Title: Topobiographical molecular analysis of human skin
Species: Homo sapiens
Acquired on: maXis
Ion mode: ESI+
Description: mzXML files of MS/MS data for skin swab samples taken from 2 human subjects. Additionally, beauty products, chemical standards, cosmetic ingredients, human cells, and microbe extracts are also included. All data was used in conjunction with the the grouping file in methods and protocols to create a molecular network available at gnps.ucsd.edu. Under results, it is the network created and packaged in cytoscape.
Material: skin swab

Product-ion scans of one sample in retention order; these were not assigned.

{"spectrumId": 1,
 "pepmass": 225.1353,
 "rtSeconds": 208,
 "m_z": [84.963, 91.055, 99.044, 101.096, 110.105, 117.069, 118.876, 119.086, 121.066, 124.120, 127.074, 128.951, 131.052, 133.101, 135.079, 139.108, 141.955, 147.117, 149.060, 153.092, 161.100, 161.132, 163.114, 179.091, 181.092, 183.087, 185.125, 193.056, 193.080, 205.032, 205.120, 207.134, 209.155, 221.071, 223.094, 223.131],
 "abundance": [8, 8, 9, 9, 9, 10, 9, 13, 13, 16, 44, 10, 8, 8, 13, 13, 11, 8, 36, 12, 17, 10, 9, 10, 9, 9, 9, 9, 11, 9, 13, 21, 26, 14, 100, 33]}

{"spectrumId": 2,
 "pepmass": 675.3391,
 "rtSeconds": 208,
 "m_z": [123.042, 128.058, 131.047, 131.084, 137.060, 143.086, 151.039, 152.040, 163.075, 164.077, 169.050, 181.050, 229.086, 263.067, 268.037, 291.130, 295.134, 296.074, 313.091, 314.094, 316.090, 327.157, 333.167, 335.180, 337.102, 342.205, 343.157, 344.160, 351.212, 363.873, 365.137, 365.198, 366.140, 500.554, 563.840, 567.661],
 "abundance": [10, 8, 13, 14, 14, 11, 100, 21, 8, 12, 30, 10, 9, 8, 9, 12, 13, 11, 92, 16, 8, 15, 13, 14, 31, 9, 9, 9, 9, 9, 34, 10, 14, 9, 8, 9]}

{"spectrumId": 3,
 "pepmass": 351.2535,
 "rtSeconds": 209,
 "m_z": [105.069, 121.067, 123.043, 124.003, 128.085, 132.103, 133.088, 141.052, 153.096, 155.088, 167.110, 185.085, 195.108, 203.001, 204.054, 205.120, 207.141, 225.108, 229.155, 242.112, 246.101, 257.103, 257.129, 264.135, 267.107, 277.099, 277.146, 280.086, 299.163, 308.108, 309.167, 315.170, 334.209, 335.198, 349.162, 349.197],
 "abundance": [22, 25, 26, 20, 26, 22, 23, 21, 25, 24, 25, 24, 39, 23, 25, 38, 26, 21, 21, 22, 23, 25, 23, 21, 24, 23, 22, 22, 26, 24, 23, 21, 33, 24, 50, 100]}

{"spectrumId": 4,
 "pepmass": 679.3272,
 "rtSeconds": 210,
 "m_z": [103.053, 105.067, 122.069, 137.057, 153.057, 167.082, 170.110, 181.050, 182.094, 280.096, 282.116, 283.129, 301.122, 308.101, 309.167, 335.186, 337.106, 338.110, 339.107, 360.072, 363.183, 365.134, 365.246, 366.019, 366.135, 367.141, 369.225, 410.114, 433.150, 437.285, 510.325, 522.619, 530.457, 576.339, 579.599, 645.866],
 "abundance": [5, 5, 6, 8, 5, 9, 6, 5, 6, 5, 5, 5, 7, 5, 6, 18, 49, 11, 5, 8, 8, 100, 5, 6, 24, 10, 6, 6, 6, 6, 7, 7, 6, 6, 7, 6]}

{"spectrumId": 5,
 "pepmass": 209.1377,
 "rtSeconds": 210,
 "m_z": [91.054, 93.071, 99.044, 99.079, 105.033, 105.079, 107.049, 109.063, 111.047, 111.081, 119.086, 121.098, 123.116, 127.075, 128.029, 133.100, 134.115, 135.080, 137.137, 140.055, 148.972, 149.059, 149.094, 149.133, 151.110, 153.089, 163.147, 167.141, 173.130, 177.051, 181.052, 181.085, 182.086, 191.066, 200.069, 207.062],
 "abundance": [5, 14, 14, 5, 23, 6, 5, 7, 5, 7, 14, 10, 9, 10, 5, 16, 5, 6, 5, 5, 5, 100, 6, 7, 14, 20, 5, 5, 8, 8, 6, 10, 5, 5, 5, 6]}

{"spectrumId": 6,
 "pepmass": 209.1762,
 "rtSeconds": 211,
 "m_z": [94.072, 95.084, 105.034, 105.070, 107.087, 109.063, 109.101, 115.054, 117.070, 119.083, 121.101, 123.081, 131.086, 133.101, 134.104, 135.079, 135.117, 137.095, 138.097, 142.067, 147.119, 149.059, 149.132, 150.064, 151.071, 151.108, 151.150, 153.089, 165.093, 165.127, 173.132, 175.148, 187.032, 191.140, 193.160, 201.099],
 "abundance": [8, 10, 13, 18, 12, 16, 25, 11, 14, 16, 16, 9, 14, 100, 18, 29, 16, 74, 15, 8, 12, 54, 42, 18, 14, 9, 9, 16, 8, 12, 11, 18, 8, 28, 44, 8]}

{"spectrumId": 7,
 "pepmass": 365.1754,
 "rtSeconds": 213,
 "m_z": [91.056, 106.075, 115.046, 119.069, 119.086, 146.062, 174.100, 175.117, 200.086, 206.090, 206.166, 207.098, 207.132, 215.108, 217.040, 217.198, 223.096, 243.099, 251.126, 255.089, 259.080, 267.133, 267.166, 275.193, 283.099, 289.142, 289.169, 293.090, 293.189, 307.151, 347.184, 351.216, 352.111, 355.099, 363.175, 363.218],
 "abundance": [35, 30, 30, 30, 28, 27, 26, 26, 30, 29, 38, 42, 30, 26, 29, 26, 30, 42, 36, 27, 26, 30, 26, 27, 28, 26, 26, 29, 27, 46, 34, 27, 36, 31, 100, 41]}

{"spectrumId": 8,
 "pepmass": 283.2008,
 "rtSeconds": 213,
 "m_z": [96.052, 105.028, 107.049, 108.052, 109.054, 118.075, 119.084, 121.032, 129.066, 133.064, 135.081, 137.055, 141.065, 147.079, 149.064, 164.147, 171.102, 173.100, 189.126, 193.095, 194.107, 197.014, 202.022, 206.121, 207.134, 211.078, 219.139, 223.094, 227.062, 231.186, 247.134, 257.126, 261.084, 263.151, 276.101, 277.136],
 "abundance": [6, 6, 100, 13, 8, 7, 6, 8, 7, 18, 8, 6, 6, 16, 7, 6, 7, 6, 38, 7, 7, 6, 7, 7, 7, 7, 6, 7, 6, 6, 13, 7, 7, 7, 8, 7]}

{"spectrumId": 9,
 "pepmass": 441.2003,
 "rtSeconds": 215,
 "m_z": [109.066, 115.053, 121.064, 123.011, 123.039, 124.049, 137.099, 138.119, 151.076, 165.088, 172.081, 185.133, 198.186, 199.134, 220.093, 230.095, 233.074, 256.062, 268.049, 271.063, 271.138, 275.127, 279.185, 352.122, 379.078, 398.125, 403.238, 403.821, 408.212, 409.274, 422.262, 423.300, 424.405, 427.179, 439.267, 441.205],
 "abundance": [26, 27, 26, 27, 25, 32, 29, 38, 26, 55, 32, 29, 26, 26, 31, 38, 36, 26, 26, 26, 25, 25, 26, 27, 29, 48, 28, 31, 27, 32, 34, 32, 33, 28, 45, 100]}

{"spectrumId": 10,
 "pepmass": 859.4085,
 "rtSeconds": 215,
 "m_z": [107.050, 116.071, 131.085, 147.046, 171.081, 172.076, 191.036, 195.097, 253.154, 261.152, 265.103, 266.109, 279.165, 283.136, 309.188, 399.987, 437.262, 439.183, 441.051, 441.154, 442.159, 445.119, 445.226, 459.160, 464.774, 471.230, 475.512, 484.778, 494.143, 501.142, 615.368, 621.816, 652.711, 697.361, 796.123, 812.078],
 "abundance": [9, 8, 14, 9, 8, 8, 9, 9, 8, 8, 9, 14, 9, 9, 8, 10, 8, 8, 10, 100, 37, 9, 9, 8, 9, 9, 8, 8, 8, 8, 9, 10, 8, 11, 8, 9]}

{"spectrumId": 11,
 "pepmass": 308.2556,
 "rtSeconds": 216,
 "m_z": [94.064, 107.049, 119.082, 121.102, 122.061, 123.070, 125.092, 136.075, 137.083, 139.078, 147.034, 150.089, 155.105, 162.090, 165.014, 165.127, 167.143, 169.079, 175.114, 183.101, 189.142, 192.140, 193.122, 193.160, 203.132, 204.142, 204.164, 227.110, 231.131, 239.179, 247.073, 269.161, 273.185, 291.156, 292.201, 306.171],
 "abundance": [60, 34, 55, 30, 100, 71, 28, 99, 41, 29, 28, 49, 36, 37, 33, 74, 29, 31, 48, 42, 33, 40, 44, 37, 34, 29, 33, 33, 30, 30, 58, 29, 35, 38, 41, 30]}

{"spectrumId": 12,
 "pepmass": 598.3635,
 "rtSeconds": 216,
 "m_z": [95.084, 124.999, 129.066, 135.084, 143.105, 155.115, 156.100, 164.815, 166.058, 184.074, 185.076, 188.115, 188.995, 191.102, 209.114, 223.077, 250.056, 253.080, 262.055, 264.165, 285.153, 295.188, 297.114, 297.158, 305.093, 316.102, 339.122, 344.132, 345.132, 349.366, 460.775, 468.953, 469.040, 561.345, 595.344, 596.355],
 "abundance": [7, 22, 12, 8, 7, 7, 9, 7, 9, 100, 11, 9, 7, 11, 7, 8, 7, 12, 7, 9, 7, 8, 9, 8, 7, 7, 10, 7, 7, 8, 7, 11, 9, 7, 13, 8]}

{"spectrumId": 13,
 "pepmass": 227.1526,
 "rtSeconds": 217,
 "m_z": [95.086, 95.117, 99.043, 104.062, 105.034, 107.048, 107.086, 111.077, 113.093, 119.085, 120.973, 121.101, 123.079, 125.098, 127.077, 135.116, 136.118, 145.101, 149.061, 149.095, 151.113, 153.126, 156.056, 163.112, 164.115, 173.132, 181.079, 181.121, 182.127, 191.150, 209.117, 209.155, 210.120, 210.161, 211.133, 225.112],
 "abundance": [4, 4, 4, 6, 5, 8, 6, 6, 5, 6, 4, 14, 4, 4, 5, 36, 10, 17, 18, 6, 8, 12, 4, 100, 14, 6, 4, 61, 10, 5, 68, 5, 14, 5, 5, 9]}

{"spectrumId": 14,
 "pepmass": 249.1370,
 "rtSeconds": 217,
 "m_z": [93.068, 100.979, 108.962, 111.042, 126.097, 145.102, 148.124, 149.020, 159.097, 164.111, 175.078, 176.079, 179.002, 181.001, 193.118, 194.049, 196.098, 200.119, 205.157, 206.015, 207.107, 215.114, 216.241, 219.013, 227.116, 228.097, 233.072, 234.078, 243.100, 247.078, 247.125],
 "abundance": [68, 74, 71, 100, 61, 52, 84, 65, 71, 74, 61, 65, 87, 71, 68, 61, 87, 68, 65, 77, 65, 68, 71, 61, 68, 90, 77, 77, 61, 48, 65]}

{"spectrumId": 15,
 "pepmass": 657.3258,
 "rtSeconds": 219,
 "m_z": [105.070, 108.055, 125.065, 125.101, 129.070, 135.044, 149.058, 155.068, 181.050, 182.051, 191.097, 199.062, 200.066, 235.098, 241.083, 301.082, 307.194, 321.147, 333.178, 334.089, 343.105, 344.096, 363.156, 424.679, 443.941, 455.258, 475.269, 480.214, 511.147, 539.918, 553.309, 568.708, 600.358, 625.873, 642.631, 655.227],
 "abundance": [8, 7, 7, 7, 7, 8, 13, 12, 100, 11, 7, 8, 12, 7, 7, 8, 7, 10, 8, 8, 41, 10, 13, 8, 7, 7, 7, 8, 8, 7, 8, 7, 7, 7, 7, 8]}

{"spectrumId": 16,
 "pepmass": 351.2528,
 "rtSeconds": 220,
 "m_z": [85.000, 99.046, 113.061, 121.102, 123.048, 127.115, 139.073, 139.111, 141.000, 151.094, 159.117, 160.084, 169.046, 174.140, 191.146, 206.081, 207.101, 209.080, 238.129, 247.140, 251.201, 252.163, 269.177, 272.104, 277.081, 282.163, 294.170, 306.094, 307.125, 309.866, 317.211, 332.100, 335.209, 337.229, 349.162, 349.200],
 "abundance": [9, 15, 11, 9, 9, 11, 10, 11, 11, 11, 9, 10, 17, 10, 10, 10, 10, 9, 11, 9, 11, 11, 12, 11, 10, 9, 9, 10, 9, 9, 16, 9, 9, 10, 15, 100]}

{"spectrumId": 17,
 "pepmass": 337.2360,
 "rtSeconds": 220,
 "m_z": [107.083, 121.025, 121.067, 122.055, 125.099, 134.980, 138.097, 140.894, 143.105, 156.060, 159.120, 169.084, 177.096, 179.107, 183.075, 192.104, 221.109, 229.137, 230.089, 237.105, 241.114, 243.103, 271.115, 273.145, 292.223, 294.109, 295.047, 302.180, 303.196, 304.174, 309.177, 317.178, 319.143, 331.137, 335.187],
 "abundance": [60, 27, 25, 25, 27, 25, 27, 27, 55, 29, 31, 28, 32, 28, 35, 27, 33, 36, 36, 25, 21, 35, 36, 25, 25, 32, 17, 32, 27, 33, 33, 27, 23, 27, 100]}

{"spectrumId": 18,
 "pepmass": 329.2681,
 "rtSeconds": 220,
 "m_z": [97.063, 105.035, 113.057, 121.100, 123.079, 139.078, 143.109, 149.059, 151.117, 155.108, 159.077, 163.114, 183.142, 185.082, 187.151, 208.055, 209.050, 210.119, 211.137, 211.169, 219.107, 233.116, 233.187, 238.079, 257.191, 260.173, 267.048, 275.195, 277.083, 277.210, 279.197, 291.193, 293.090, 297.209, 311.096, 311.224],
 "abundance": [10, 56, 10, 17, 9, 10, 13, 100, 12, 9, 9, 12, 10, 9, 10, 10, 9, 10, 9, 15, 10, 10, 9, 9, 16, 10, 13, 35, 10, 9, 27, 15, 10, 35, 15, 15]}

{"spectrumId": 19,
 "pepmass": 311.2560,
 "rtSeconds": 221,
 "m_z": [99.043, 105.071, 107.086, 109.064, 109.101, 125.096, 127.075, 127.109, 133.100, 137.096, 145.098, 147.116, 149.058, 151.110, 155.106, 165.087, 165.124, 175.147, 189.129, 193.160, 207.137, 209.117, 209.152, 211.167, 212.175, 217.156, 224.092, 227.108, 229.076, 233.190, 257.189, 273.185, 275.198, 276.204, 293.209, 294.217],
 "abundance": [18, 21, 25, 26, 17, 23, 28, 23, 30, 20, 16, 20, 15, 14, 29, 18, 32, 40, 23, 67, 25, 17, 17, 100, 20, 22, 17, 15, 25, 32, 27, 21, 82, 17, 95, 18]}

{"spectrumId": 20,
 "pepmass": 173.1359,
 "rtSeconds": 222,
 "m_z": [94.070, 95.085, 96.092, 99.045, 99.080, 101.057, 107.084, 109.102, 111.043, 111.080, 113.060, 113.095, 115.053, 117.071, 119.084, 120.089, 127.075, 127.112, 132.003, 135.082, 137.095, 137.116, 138.100, 140.989, 143.069, 145.014, 148.114, 153.113, 154.022, 154.996, 155.058, 155.106, 155.139, 156.110, 173.134],
 "abundance": [3, 32, 4, 3, 4, 7, 3, 20, 3, 3, 11, 3, 6, 4, 22, 3, 3, 8, 4, 2, 23, 4, 3, 3, 3, 3, 3, 3, 3, 3, 4, 100, 3, 23, 6]}

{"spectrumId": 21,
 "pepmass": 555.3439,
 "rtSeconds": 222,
 "m_z": [118.075, 143.105, 184.072, 187.078, 198.147, 202.085, 203.096, 210.979, 211.063, 221.105, 229.075, 243.097, 245.085, 247.086, 247.140, 248.091, 265.093, 266.058, 287.215, 331.133, 347.151, 347.225, 353.104, 381.138, 383.173, 384.174, 390.194, 401.184, 402.189, 424.198, 503.070, 503.273, 517.292, 532.836, 553.298, 553.339],
 "abundance": [8, 7, 7, 7, 8, 7, 20, 7, 16, 18, 15, 7, 7, 15, 9, 12, 10, 10, 8, 8, 8, 7, 7, 9, 96, 21, 10, 100, 21, 8, 8, 8, 9, 8, 13, 18]}

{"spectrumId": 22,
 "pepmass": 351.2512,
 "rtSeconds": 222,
 "m_z": [96.938, 110.071, 118.084, 123.112, 139.036, 152.065, 156.104, 160.996, 165.132, 177.085, 177.109, 179.123, 181.130, 192.107, 195.100, 202.111, 204.051, 215.146, 227.128, 228.133, 231.100, 238.153, 261.181, 263.106, 268.128, 271.095, 292.152, 310.097, 315.161, 319.086, 323.165, 335.217, 336.178, 341.169, 349.165, 349.198],
 "abundance": [11, 11, 11, 12, 13, 10, 12, 11, 10, 11, 11, 11, 12, 12, 11, 11, 12, 13, 11, 15, 10, 10, 10, 11, 17, 14, 13, 11, 11, 11, 11, 28, 13, 12, 39, 100]}

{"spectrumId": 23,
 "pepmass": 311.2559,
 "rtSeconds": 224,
 "m_z": [99.044, 125.059, 125.097, 127.076, 127.110, 135.081, 135.117, 147.115, 149.059, 149.094, 153.123, 155.107, 159.118, 167.074, 169.121, 175.150, 177.126, 183.136, 189.124, 191.138, 193.158, 194.163, 207.135, 209.116, 211.168, 212.175, 217.156, 257.187, 258.191, 274.194, 275.162, 275.201, 277.178, 293.211, 294.219, 295.190],
 "abundance": [14, 15, 18, 16, 54, 17, 14, 15, 17, 20, 23, 38, 15, 18, 33, 38, 17, 16, 31, 18, 41, 15, 20, 80, 100, 19, 17, 17, 22, 15, 14, 84, 25, 66, 15, 57]}

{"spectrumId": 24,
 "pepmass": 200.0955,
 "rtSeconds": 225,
 "m_z": [91.053, 91.071, 92.057, 92.992, 93.067, 97.024, 107.084, 109.066, 109.100, 111.042, 111.081, 121.062, 129.055, 140.046, 143.033, 155.016, 155.048, 155.107, 156.018, 157.010, 158.008, 158.967, 163.117, 176.980, 177.059, 177.952, 181.084, 198.125],
 "abundance": [32, 5, 4, 5, 5, 4, 4, 5, 9, 9, 5, 4, 4, 4, 4, 100, 4, 3, 7, 4, 4, 4, 5, 4, 4, 4, 4, 4]}

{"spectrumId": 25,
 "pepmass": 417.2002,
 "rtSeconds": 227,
 "m_z": [97.066, 115.056, 118.041, 119.086, 131.047, 133.063, 134.039, 137.097, 147.119, 158.093, 163.076, 165.056, 167.069, 180.056, 181.049, 182.053, 183.100, 191.071, 192.073, 209.116, 213.111, 227.137, 233.077, 235.095, 246.073, 263.087, 280.106, 293.221, 325.102, 357.134, 358.130, 373.274, 383.199, 385.129, 385.194, 399.196],
 "abundance": [10, 14, 9, 9, 12, 12, 9, 9, 14, 9, 12, 10, 11, 9, 37, 13, 15, 100, 19, 14, 20, 13, 20, 11, 9, 11, 9, 10, 9, 18, 11, 9, 22, 12, 11, 12]}

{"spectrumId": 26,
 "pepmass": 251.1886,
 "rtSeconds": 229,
 "m_z": [111.041, 115.070, 123.119, 128.065, 137.094, 139.146, 151.076, 153.069, 158.056, 161.127, 168.122, 179.003, 187.105, 189.082, 195.128, 197.005, 199.150, 205.043, 205.103, 206.106, 209.063, 213.095, 217.163, 231.034, 232.208, 233.151, 236.125, 249.063, 249.111, 249.145],
 "abundance": [20, 22, 23, 21, 20, 25, 20, 21, 29, 24, 27, 21, 22, 27, 25, 21, 38, 20, 22, 21, 22, 21, 24, 24, 21, 20, 24, 28, 34, 100]}

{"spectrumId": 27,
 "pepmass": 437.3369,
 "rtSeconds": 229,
 "m_z": [95.084, 108.049, 109.065, 116.071, 121.100, 136.047, 163.081, 163.104, 168.098, 169.082, 209.043, 212.095, 213.177, 221.136, 221.163, 225.101, 227.131, 248.160, 249.113, 276.124, 297.175, 300.092, 309.198, 314.916, 316.208, 323.151, 331.673, 343.107, 345.206, 368.137, 402.241, 417.268, 421.217, 435.187, 435.236, 435.271],
 "abundance": [17, 20, 16, 16, 15, 16, 20, 16, 15, 15, 18, 15, 15, 18, 19, 18, 20, 16, 17, 16, 18, 20, 16, 16, 22, 16, 17, 17, 18, 16, 22, 18, 17, 32, 100, 87]}

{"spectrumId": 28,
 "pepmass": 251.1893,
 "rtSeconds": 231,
 "m_z": [105.033, 105.067, 117.002, 119.091, 125.100, 127.115, 169.118, 173.136, 175.147, 179.006, 191.106, 195.100, 199.150, 215.019, 217.163, 222.107, 231.088, 231.112, 232.014, 233.112, 233.148, 233.187, 234.051, 234.157, 240.118, 249.108, 249.145, 249.208],
 "abundance": [18, 17, 18, 14, 15, 18, 19, 14, 17, 14, 14, 30, 14, 14, 19, 12, 14, 14, 14, 16, 97, 17, 14, 14, 14, 13, 100, 14]}

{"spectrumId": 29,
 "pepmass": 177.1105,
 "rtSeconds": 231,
 "m_z": [96.999, 105.032, 105.069, 106.036, 107.053, 110.032, 115.002, 115.053, 115.963, 119.085, 123.046, 129.021, 133.103, 145.015, 147.032, 147.119, 149.098, 152.072, 160.989, 161.067, 165.043, 170.047, 175.145],
 "abundance": [5, 100, 5, 11, 4, 4, 4, 4, 4, 12, 11, 14, 9, 3, 22, 5, 4, 5, 4, 5, 7, 4, 3]}

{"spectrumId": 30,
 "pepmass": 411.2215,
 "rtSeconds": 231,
 "m_z": [179.002, 215.021, 217.083, 218.086, 223.080, 224.082, 232.084, 305.059, 311.121, 312.122, 351.140, 359.107, 409.214, 409.264],
 "abundance": [3, 2, 100, 11, 17, 2, 4, 4, 9, 3, 4, 2, 2, 2]}

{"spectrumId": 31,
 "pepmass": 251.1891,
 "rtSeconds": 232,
 "m_z": [95.049, 105.031, 105.057, 109.072, 131.082, 135.051, 135.084, 150.975, 163.112, 164.150, 205.123, 207.089, 209.116, 215.034, 217.163, 232.111, 232.138, 233.153, 235.133, 236.096, 237.068, 240.090, 249.145],
 "abundance": [56, 37, 46, 38, 40, 38, 65, 40, 48, 48, 38, 40, 46, 33, 38, 44, 44, 100, 37, 42, 50, 46, 92]}

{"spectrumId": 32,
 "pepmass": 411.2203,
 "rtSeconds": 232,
 "m_z": [119.091, 141.019, 143.078, 145.104, 160.988, 165.137, 169.092, 183.145, 189.076, 195.100, 201.057, 214.124, 217.083, 217.144, 218.084, 222.086, 225.146, 232.117, 236.129, 252.163, 281.072, 291.120, 293.676, 327.076, 334.151, 341.095, 343.236, 351.146, 352.152, 359.257, 361.238, 373.213, 374.225, 387.845, 409.217, 409.255],
 "abundance": [12, 10, 11, 10, 11, 11, 13, 10, 12, 15, 10, 10, 100, 13, 13, 10, 10, 10, 12, 11, 14, 17, 10, 10, 10, 10, 10, 15, 11, 11, 11, 18, 15, 10, 30, 26]}

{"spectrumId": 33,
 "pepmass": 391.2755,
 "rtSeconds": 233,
 "m_z": [105.067, 125.095, 129.092, 139.074, 143.108, 157.086, 171.101, 175.102, 199.156, 203.125, 213.113, 217.144, 218.094, 218.150, 227.125, 228.129, 231.123, 237.139, 245.137, 251.179, 277.141, 277.212, 281.177, 288.098, 297.676, 299.187, 349.229, 355.208, 356.217, 357.212, 372.786, 373.221, 374.222, 375.220, 376.207, 389.193],
 "abundance": [4, 8, 7, 4, 5, 13, 10, 5, 4, 11, 13, 39, 4, 6, 18, 5, 25, 4, 19, 4, 5, 5, 5, 4, 4, 5, 4, 36, 11, 5, 4, 100, 32, 4, 5, 8]}

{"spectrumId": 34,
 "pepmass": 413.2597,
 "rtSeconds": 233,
 "m_z": [102.096, 105.068, 121.104, 125.097, 131.018, 135.080, 143.109, 149.093, 155.105, 169.126, 183.083, 191.143, 193.087, 207.132, 208.147, 209.151, 217.083, 229.119, 238.129, 243.060, 243.146, 251.126, 261.108, 263.129, 267.204, 293.148, 296.196, 317.173, 327.229, 355.739, 369.141, 377.232, 380.279, 404.764, 411.165, 411.276],
 "abundance": [28, 49, 31, 41, 28, 25, 29, 28, 25, 31, 29, 30, 26, 29, 33, 26, 30, 26, 33, 28, 25, 25, 43, 28, 29, 34, 30, 29, 30, 25, 30, 32, 51, 28, 100, 34]}

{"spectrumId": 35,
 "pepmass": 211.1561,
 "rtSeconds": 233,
 "m_z": [99.043, 101.059, 105.033, 105.072, 106.042, 107.086, 109.064, 119.089, 121.102, 123.083, 125.097, 129.076, 133.102, 135.116, 136.120, 140.114, 141.069, 141.089, 149.060, 149.133, 150.063, 151.117, 152.111, 153.129, 155.106, 157.067, 157.102, 158.113, 175.112, 175.145, 177.049, 180.090, 182.105, 193.124, 193.160, 207.015],
 "abundance": [25, 8, 42, 15, 9, 20, 8, 18, 13, 10, 26, 8, 31, 44, 12, 8, 8, 17, 100, 10, 12, 13, 10, 20, 12, 9, 11, 9, 12, 30, 9, 8, 10, 8, 17, 8]}

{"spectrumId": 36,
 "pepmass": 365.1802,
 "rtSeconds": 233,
 "m_z": [99.082, 108.090, 119.086, 123.039, 125.099, 129.068, 130.023, 139.081, 147.119, 163.069, 163.112, 165.080, 165.986, 167.143, 168.991, 181.084, 181.119, 197.108, 199.131, 201.057, 212.086, 229.146, 235.174, 243.104, 258.098, 261.065, 262.126, 265.034, 266.081, 266.127, 293.697, 304.226, 311.176, 327.198, 347.172, 363.214],
 "abundance": [32, 29, 38, 34, 33, 28, 30, 30, 33, 28, 28, 30, 29, 33, 36, 32, 32, 29, 36, 30, 33, 30, 30, 29, 87, 29, 33, 37, 33, 33, 29, 33, 29, 30, 37, 100]}

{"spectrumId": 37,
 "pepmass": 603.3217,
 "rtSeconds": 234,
 "m_z": [97.066, 117.073, 143.107, 188.099, 199.077, 217.099, 245.138, 251.179, 259.090, 261.111, 262.113, 263.170, 289.142, 296.182, 335.184, 343.133, 353.100, 363.130, 363.180, 365.136, 366.139, 367.134, 367.167, 367.213, 374.208, 442.179, 468.028, 478.160, 484.270, 534.632, 561.519, 569.253, 581.030, 582.762, 592.391, 600.280],
 "abundance": [4, 5, 5, 4, 4, 5, 4, 4, 4, 16, 8, 4, 4, 5, 4, 5, 4, 5, 9, 100, 28, 6, 7, 7, 4, 5, 5, 5, 5, 4, 5, 5, 5, 4, 4, 5]}

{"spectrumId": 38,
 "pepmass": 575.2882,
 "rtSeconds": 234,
 "m_z": [145.050, 147.078, 153.054, 170.068, 176.047, 178.055, 178.079, 195.998, 205.052, 210.159, 247.172, 257.100, 261.110, 262.109, 269.011, 283.202, 302.180, 318.220, 324.215, 335.181, 337.105, 337.198, 338.105, 343.126, 345.121, 351.219, 359.079, 365.128, 366.137, 395.131, 398.668, 421.882, 433.120, 503.338, 564.123, 569.201],
 "abundance": [4, 4, 4, 4, 4, 5, 4, 5, 5, 4, 4, 4, 46, 14, 5, 4, 4, 5, 4, 9, 100, 5, 22, 4, 4, 4, 4, 8, 7, 4, 4, 5, 5, 6, 4, 4]}

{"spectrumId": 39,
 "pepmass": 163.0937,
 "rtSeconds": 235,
 "m_z": [101.102, 105.033, 106.038, 107.082, 117.088, 119.083, 127.054, 127.090, 131.050, 137.053, 139.977, 141.972, 147.044],
 "abundance": [6, 100, 9, 5, 5, 5, 7, 5, 8, 6, 5, 4, 6]}

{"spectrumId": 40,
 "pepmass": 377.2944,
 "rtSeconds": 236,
 "m_z": [107.084, 123.038, 123.068, 124.122, 125.095, 143.002, 143.105, 144.108, 149.093, 155.088, 165.125, 191.141, 195.119, 198.024, 199.136, 217.142, 223.098, 229.116, 232.111, 238.075, 251.165, 262.118, 265.148, 267.197, 268.199, 285.201, 297.700, 298.172, 306.178, 315.106, 337.116, 342.232, 359.243, 360.244, 360.302, 361.249],
 "abundance": [5, 5, 5, 4, 18, 4, 13, 4, 5, 4, 4, 5, 6, 5, 8, 51, 4, 4, 4, 4, 4, 4, 4, 4, 5, 4, 4, 4, 4, 4, 4, 5, 100, 32, 4, 10]}
